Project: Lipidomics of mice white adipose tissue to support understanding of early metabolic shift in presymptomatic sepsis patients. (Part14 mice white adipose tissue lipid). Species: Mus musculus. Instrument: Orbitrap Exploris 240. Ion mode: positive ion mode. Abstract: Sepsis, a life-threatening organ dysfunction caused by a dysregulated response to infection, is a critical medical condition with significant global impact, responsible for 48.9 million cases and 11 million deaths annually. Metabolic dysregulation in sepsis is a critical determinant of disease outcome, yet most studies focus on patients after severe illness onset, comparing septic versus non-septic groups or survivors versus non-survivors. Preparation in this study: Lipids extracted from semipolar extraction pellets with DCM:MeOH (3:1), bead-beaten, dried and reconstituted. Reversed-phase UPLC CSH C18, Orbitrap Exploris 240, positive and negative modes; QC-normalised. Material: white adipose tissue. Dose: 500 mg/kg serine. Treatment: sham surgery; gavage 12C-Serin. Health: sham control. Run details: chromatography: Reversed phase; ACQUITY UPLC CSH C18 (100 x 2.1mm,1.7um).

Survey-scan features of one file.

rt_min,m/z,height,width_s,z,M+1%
10.69,776.234,2.3e5,11,-,-
10.69,354.285,1.9e5,6,-,-
10.69,344.228,1.9e5,115,-,-
10.69,514.395,1.4e5,5,-,-
10.69,333.300,1.2e5,6,-,-
10.70,748.585,2.5e5,7,-,-
10.70,703.214,2.3e5,75,-,-
10.70,748.543,1.8e5,7,-,-
10.70,745.261,1.6e5,7,-,-
10.70,608.386,1.2e5,6,-,-
10.73,720.540,1.6e5,4,-,-
10.74,565.354,1.3e5,14,-,-
10.74,936.568,1.2e5,12,-,-
10.74,538.539,1.2e5,9,-,-
10.75,794.569,2.9e5,11,-,-
10.78,537.535,2.7e5,15,-,-
10.79,984.237,1.0e6,11,1,88
10.80,610.625,2.4e5,13,1,39
10.81,1040.301,1.3e5,7,1,82
10.83,674.536,1.9e5,10,1,60
10.85,540.535,1.3e5,12,-,-
10.95,656.400,1.3e5,4,-,-
10.96,520.333,1.6e5,17,-,-
10.97,629.454,8.5e5,12,1,51
10.97,837.218,3.3e5,10,1,54
10.98,591.498,3.4e5,9,1,60
10.98,716.435,2.6e5,11,1,63
10.98,615.487,2.3e5,9,-,-
10.98,677.557,1.6e5,7,-,-
10.98,749.550,1.5e5,7,-,-
10.98,227.450,1.4e5,3,-,-
10.98,862.251,1.3e5,3,-,-
10.99,834.220,9.3e5,10,-,-
10.99,203.086,5.6e5,9,-,-
10.99,327.201,1.8e5,5,-,-
10.99,555.177,1.6e5,20,1,53
10.99,926.268,1.5e5,41,-,-
10.99,536.165,1.4e5,14,-,-
11.00,337.274,1.3e6,10,1,24
11.00,702.469,3.9e5,11,-,-
11.00,350.254,2.2e5,11,-,-
11.00,704.516,1.3e5,5,-,-
11.01,660.556,1.0e6,8,1,50
11.01,835.220,8.4e5,10,1,75
11.01,614.484,8.2e5,11,-,-
11.01,648.556,6.9e5,8,-,-
11.01,1229.986,6.0e5,7,1,62
11.01,650.572,4.6e5,9,1,53
11.01,706.579,3.1e5,9,1,54
11.01,372.102,1.8e5,27,-,-
11.01,499.314,1.6e5,8,-,-
11.01,831.425,1.4e5,12,-,-
11.01,263.237,1.3e5,7,-,-
11.02,769.454,3.7e5,9,1,54
11.02,236.168,2.0e5,13,-,-
11.02,331.248,1.7e5,12,-,-
11.02,382.316,1.5e5,5,-,-
11.02,453.343,1.2e5,11,-,-
11.02,778.231,1.2e5,30,-,-
11.03,599.502,1.2e6,9,1,44
11.03,701.466,9.4e5,10,-,-
11.03,678.549,3.9e5,9,1,52
11.03,675.567,2.8e5,11,-,-
11.03,432.280,2.3e5,14,-,-
11.03,747.564,2.3e5,10,-,-
11.03,804.490,2.3e5,18,1,64
11.03,837.442,1.9e5,11,-,-
11.03,573.489,1.4e5,11,-,-
11.03,227.452,1.3e5,6,-,-
11.03,394.353,1.3e5,5,-,-
11.03,1049.201,1.2e5,9,-,-
11.05,649.560,3.1e5,8,-,-
11.05,683.503,2.9e5,7,-,-
11.05,242.121,2.5e5,93,-,-
11.05,1100.266,2.0e5,26,-,-
11.05,699.479,1.5e5,9,-,-
11.05,579.362,1.5e5,9,-,-
11.05,730.484,1.4e5,10,-,-
11.05,860.440,1.3e5,7,-,-
11.06,720.591,5.0e5,11,1,49
11.06,707.484,2.8e5,11,-,-
11.06,371.241,2.0e5,16,-,-
11.07,766.536,4.3e5,11,1,48
11.07,774.601,3.4e5,13,1,68
11.07,1101.265,2.5e5,23,-,-
11.07,1048.201,2.2e5,14,-,-
11.07,710.395,2.1e5,3,-,-
11.07,758.221,2.0e5,3,-,-
11.07,836.616,1.8e5,7,-,-
11.07,734.610,1.7e5,4,-,-
11.07,565.354,1.5e5,8,-,-
11.07,564.359,1.3e5,51,-,-
11.07,759.569,1.3e5,9,-,-
11.08,1045.204,6.3e5,27,-,-
11.08,724.535,1.4e5,9,-,-
11.08,214.090,1.4e5,2,-,-
11.09,811.104,1.5e5,6,-,-
11.09,473.377,1.4e5,3,-,-
11.09,514.395,1.3e5,25,-,-
11.09,771.572,1.2e5,15,-,-
11.09,327.201,1.2e5,122,-,-
11.10,818.277,1.8e5,7,-,-
11.10,878.246,1.4e5,7,-,-
11.10,879.248,1.3e5,9,1,86
11.11,752.560,3.8e5,14,1,68
11.12,828.506,1.2e5,7,-,-
11.14,701.408,1.6e5,18,1,49
11.17,776.559,4.4e5,13,1,48
11.18,670.188,3.4e5,9,1,54
11.19,770.569,2.3e5,15,-,-
11.21,672.186,1.5e5,9,1,43
11.22,968.205,1.8e5,9,1,76
11.23,774.253,1.4e5,11,-,-
11.27,1103.265,1.3e5,19,1,66
11.28,1044.203,5.8e5,27,-,-
11.28,1046.202,5.0e5,28,1,69
11.32,746.606,2.1e5,21,1,58
11.41,800.617,5.0e5,15,1,52
11.42,824.616,1.5e5,13,1,45
11.49,862.251,2.0e5,10,-,-
11.52,712.289,4.1e5,10,1,65
11.55,863.252,1.5e5,11,-,-
11.56,684.557,1.3e5,12,1,59
11.58,864.251,1.2e5,11,-,-
11.59,617.454,1.4e5,10,1,40
11.60,596.526,4.3e5,11,1,45
11.60,601.480,2.2e5,11,1,39
11.61,666.465,1.3e5,19,-,-
11.69,663.496,4.0e5,11,1,47
11.69,985.236,1.8e5,15,1,92
11.69,984.236,1.6e5,15,-,-
11.70,686.573,2.5e5,11,1,54
11.70,624.520,1.5e5,11,1,44
11.71,658.541,9.4e5,11,1,45
11.72,774.253,1.3e5,19,-,-
11.74,679.470,2.6e5,11,-,-
11.79,900.801,1.3e5,3,-,-
11.79,874.785,1.3e5,12,-,-
11.81,688.588,1.4e5,10,-,-
11.83,660.556,7.7e5,11,1,45
11.83,1100.266,1.3e5,15,1,91
11.84,665.511,2.6e5,11,1,47
11.84,682.487,1.2e5,11,1,33
11.87,702.543,7.5e5,15,1,44
11.88,800.617,1.2e6,14,1,47
11.88,758.569,2.2e5,4,-,-
11.88,784.580,1.3e5,7,-,-
11.89,1044.203,3.5e5,17,1,101
11.92,1047.202,2.2e5,17,1,56
11.92,628.499,1.5e5,18,-,-
11.96,622.541,5.7e5,12,1,44
11.96,770.570,1.7e5,13,-,-
11.97,627.496,2.0e5,14,-,-
11.97,643.469,1.5e5,11,-,-
11.99,689.512,1.8e5,13,1,52
12.00,684.557,4.0e5,14,1,48
12.00,705.486,1.3e5,13,1,60
12.04,624.520,1.9e5,11,1,43
12.08,838.633,1.2e5,15,-,-
12.09,752.559,7.7e5,13,1,54
12.17,1012.268,2.7e5,11,1,97
12.20,988.235,2.2e5,13,1,39
12.20,1015.268,1.4e5,12,1,49
12.21,984.237,7.9e5,12,1,93
12.21,785.653,1.9e5,13,1,50
12.21,778.578,1.4e5,16,-,-
12.21,1040.298,1.3e5,11,1,94
12.23,759.638,1.1e6,15,1,47
12.23,563.465,1.4e5,11,1,36
12.24,987.236,4.0e5,13,-,-
12.28,909.239,2.2e5,11,-,-
12.29,1045.204,3.5e5,14,-,-
12.29,1047.203,2.3e5,13,-,-
12.29,908.238,2.3e5,13,-,-
12.29,910.238,2.2e5,12,1,48
12.31,762.601,1.1e6,15,1,46
12.31,1100.266,1.6e5,12,1,107
12.33,1044.203,4.0e5,13,-,-
12.33,1046.203,3.5e5,12,-,-
12.33,1048.202,1.5e5,12,-,-
12.35,741.266,1.8e5,12,1,70
12.37,610.221,2.1e5,13,1,57
12.38,740.265,2.6e5,11,-,-
12.39,707.601,1.3e5,10,-,-
12.41,655.492,2.1e5,10,1,47
12.42,650.536,5.5e5,11,1,47
12.42,678.567,2.0e5,10,1,54
12.42,671.465,1.6e5,12,1,41
12.45,706.598,2.6e5,11,-,-
12.59,612.556,2.9e5,9,-,-
12.60,668.263,2.2e5,9,-,-
12.60,933.323,1.4e5,10,-,-
12.60,651.451,1.3e5,10,1,45
12.60,567.498,1.2e5,10,-,-
12.61,589.480,1.4e6,11,1,45
12.62,313.274,1.2e5,10,-,-
12.63,605.454,7.0e5,11,1,39
12.63,585.528,6.0e5,11,1,19
12.63,934.328,1.6e5,7,-,-
12.63,669.263,1.2e5,10,-,-
12.63,640.588,1.2e5,11,-,-
12.64,949.362,5.4e5,10,1,77
12.64,549.488,2.5e5,12,1,45
12.64,626.572,2.1e5,10,1,46
12.64,662.571,1.4e5,13,1,46
12.64,640.500,1.4e5,10,-,-
12.64,1102.265,1.4e5,12,1,53
12.66,920.330,5.6e5,10,-,-
12.66,921.331,5.4e5,10,1,89
12.66,655.467,1.6e5,11,1,40
12.67,811.669,7.3e5,14,-,-
12.67,634.541,6.4e5,12,-,-
12.67,948.361,5.4e5,11,-,-
12.67,934.340,2.0e5,11,1,56
12.67,1044.203,1.6e5,13,-,-
12.68,951.360,2.4e5,10,1,51
12.68,728.560,2.2e5,13,1,47
12.69,639.496,3.0e5,11,-,-
12.70,635.544,2.9e5,11,-,-
12.71,812.672,3.6e5,13,1,36
12.71,913.233,1.3e5,12,1,53
12.73,758.570,1.8e5,13,-,-
12.77,908.238,9.2e5,11,1,86
12.77,785.653,4.0e5,16,1,53
12.78,964.301,2.9e5,9,1,80
12.83,686.572,2.0e5,12,1,56
12.89,1042.298,6.3e5,12,-,-
12.91,818.279,2.3e5,15,-,-
12.91,1044.297,2.2e5,12,-,-
12.91,742.196,1.5e5,11,1,74
12.93,1041.300,7.6e5,11,-,-
12.93,718.295,2.2e5,10,1,42
12.93,819.280,2.0e5,12,1,72
12.95,741.195,1.9e5,12,-,-
12.97,661.559,4.7e5,14,-,-
12.97,339.289,2.4e5,11,1,26
12.99,665.509,4.8e5,12,-,-
12.99,681.484,4.5e5,14,1,35
13.00,311.258,1.7e5,11,-,-
13.01,660.555,1.0e6,14,-,-
13.01,1208.003,1.4e5,9,1,81
13.02,666.513,2.1e5,14,-,-
13.02,797.588,1.5e5,9,-,-
13.02,702.601,1.2e5,14,1,64
13.06,688.585,2.7e5,14,-,-
13.06,548.540,2.5e5,7,1,39
13.06,639.639,1.9e5,6,-,-
13.07,566.551,4.9e5,7,1,38
13.08,588.532,1.7e5,7,-,-
13.08,1196.219,1.2e5,4,-,-
13.09,1026.284,2.9e5,5,-,-
13.09,968.209,2.1e5,4,-,-
13.09,651.539,2.0e5,5,-,-
13.09,1005.167,2.0e5,3,1,80
13.09,692.582,1.3e5,4,-,-
13.09,990.191,1.2e5,3,1,95
13.11,732.614,1.2e6,6,1,46
13.11,697.480,7.4e5,5,1,44
13.11,1012.268,6.3e5,7,1,88
13.11,1027.284,3.2e5,5,1,85
13.11,685.435,2.1e5,10,-,-
13.11,784.576,1.9e5,3,-,-
13.11,655.491,1.7e5,4,-,-
13.11,809.592,1.5e5,4,-,-
13.11,765.575,1.3e5,7,-,-
13.11,1073.235,1.3e5,3,-,-
13.12,681.510,1.1e6,5,1,49
13.12,704.582,9.9e5,6,1,49
13.12,988.235,8.2e5,6,-,-
13.12,718.599,7.2e5,5,1,52
13.12,714.525,2.4e5,5,-,-
13.12,1104.264,1.9e5,3,-,-
13.12,1074.237,1.5e5,3,-,-
13.12,656.494,1.4e5,5,-,-
13.13,1040.299,8.2e5,6,-,-
13.13,650.536,5.2e5,6,-,-
13.13,1101.264,4.4e5,3,-,-
13.13,781.824,3.5e5,3,-,-
13.13,556.441,2.5e5,10,-,-
13.13,484.384,2.2e5,12,-,-
13.13,846.232,2.1e5,3,-,-
13.13,817.941,2.1e5,3,-,-
13.13,732.546,1.9e5,4,-,-
13.13,350.254,1.9e5,3,-,-
13.13,394.353,1.6e5,7,-,-
13.14,686.572,5.9e5,5,1,61
13.14,1102.266,5.5e5,4,-,-
13.14,794.582,5.4e5,2,-,-
13.14,815.637,3.7e5,5,-,-
13.14,849.628,3.3e5,3,-,-
13.14,396.332,2.3e5,6,-,-
13.15,774.567,5.1e5,3,-,-
13.15,908.238,4.3e5,4,1,88
13.15,811.093,4.1e5,4,-,-
13.15,304.300,3.3e5,12,-,-
13.15,1048.200,3.1e5,5,-,-
13.15,731.035,3.1e5,4,-,-
13.15,779.404,2.6e5,4,-,-
13.16,745.454,9.2e5,5,-,-
13.16,716.525,8.2e5,3,-,-
13.16,696.578,7.8e5,3,-,-
13.16,992.738,3.9e5,4,-,-
13.16,331.248,3.7e5,3,-,-
13.16,753.556,3.4e5,3,-,-
13.17,654.548,1.0e6,3,-,-
13.17,758.225,1.0e6,8,-,-
13.17,683.483,8.7e5,4,-,-
13.17,760.056,8.1e5,6,-,-
13.17,263.237,7.9e5,3,-,-
13.17,796.333,7.8e5,4,-,-
13.17,709.515,7.4e5,10,-,-
13.17,482.405,5.6e5,16,-,-
13.17,624.556,4.7e5,3,-,-
13.17,785.653,4.3e5,5,1,56
13.17,869.140,3.9e5,4,-,-
13.17,763.315,3.9e5,3,-,-
13.17,719.534,3.0e5,5,-,-
13.18,759.226,9.8e5,3,1,76
13.18,789.078,9.6e5,3,-,-
13.18,809.094,7.3e5,8,-,-
13.18,706.484,4.4e5,3,-,-
13.18,533.280,3.4e5,5,-,-
13.19,778.578,1.0e6,3,-,-
13.19,734.541,6.1e5,4,-,-
13.19,752.558,6.1e5,3,-,-
13.20,765.314,1.2e6,7,-,-
13.20,874.071,1.1e6,5,-,-
13.20,355.070,8.9e5,3,-,-
13.20,815.593,8.6e5,5,-,-
13.20,665.461,6.8e5,10,-,-
13.20,438.379,4.1e5,22,-,-
13.21,1099.318,1.3e6,3,-,-
13.21,299.062,1.3e6,3,-,-
13.21,1093.237,1.2e6,4,1,98
13.21,359.028,1.2e6,3,-,-
13.21,739.549,1.1e6,10,1,51
13.21,759.563,1.1e6,11,-,-
13.21,780.073,9.8e5,3,-,-
13.21,790.830,9.3e5,3,-,-
13.21,762.561,9.1e5,6,-,-
13.21,736.038,8.7e5,3,-,-
13.21,767.565,7.5e5,12,-,-
13.21,570.457,7.4e5,8,-,-
13.21,227.451,7.4e5,7,-,-
13.21,788.911,6.8e5,5,-,-
13.21,526.432,5.5e5,18,-,-
13.21,468.390,5.1e5,14,-,-
13.21,496.421,4.9e5,15,-,-
13.22,748.552,1.3e6,4,-,-
13.22,751.554,1.3e6,5,-,-
13.22,791.582,1.2e6,5,-,-
13.22,745.548,1.1e6,8,-,-
13.22,743.548,9.6e5,8,-,-
13.22,1096.236,9.3e5,3,-,-
13.22,794.333,9.1e5,4,-,-
13.22,1136.250,8.3e5,6,-,-
13.22,805.093,8.3e5,9,-,-
13.22,823.221,5.5e5,8,-,-
13.22,779.247,4.7e5,5,3,224
13.23,798.590,1.1e6,4,-,-
13.23,837.617,1.1e6,9,-,-
13.23,796.584,8.6e5,6,-,-
13.23,904.672,6.5e5,5,-,-
13.23,720.533,5.3e5,7,-,-
13.25,1044.204,1.2e6,14,1,93
13.25,750.219,9.5e5,5,-,-
13.25,969.207,9.3e5,4,-,-
13.25,856.629,8.3e5,6,-,-
13.25,836.617,8.3e5,9,-,-
13.25,794.208,7.9e5,8,-,-
13.25,968.209,7.7e5,5,-,-
13.25,823.478,7.6e5,9,-,-
13.25,1196.217,7.1e5,12,-,-
13.25,793.915,6.2e5,5,-,-
13.26,814.633,1.3e6,7,-,-
13.26,770.567,1.3e6,3,-,-
13.26,1058.256,1.1e6,5,1,105
13.26,747.051,1.1e6,5,-,-
13.26,592.566,1.1e6,3,-,-
13.26,890.508,1.1e6,8,-,-
13.26,788.700,1.0e6,10,-,-
13.26,811.097,9.8e5,4,-,-
13.26,1125.830,9.6e5,3,-,-
13.26,709.500,9.3e5,5,-,-
13.26,776.575,9.1e5,7,-,-
13.26,948.692,8.8e5,5,-,-
13.26,625.236,8.5e5,4,-,-
13.26,680.564,8.5e5,3,-,-
13.26,780.573,8.1e5,12,-,-
13.26,730.539,8.0e5,6,-,-
13.26,769.452,7.9e5,5,-,-
13.26,650.572,7.6e5,5,-,-
13.26,854.374,7.3e5,5,-,-
13.26,732.499,6.3e5,3,-,-
13.26,806.969,5.1e5,7,-,-
13.26,718.446,5.0e5,3,-,-
13.27,624.237,1.1e6,5,-,-
13.27,865.633,1.0e6,4,-,-
13.27,788.579,9.4e5,6,2,60
13.27,814.222,9.3e5,5,-,-
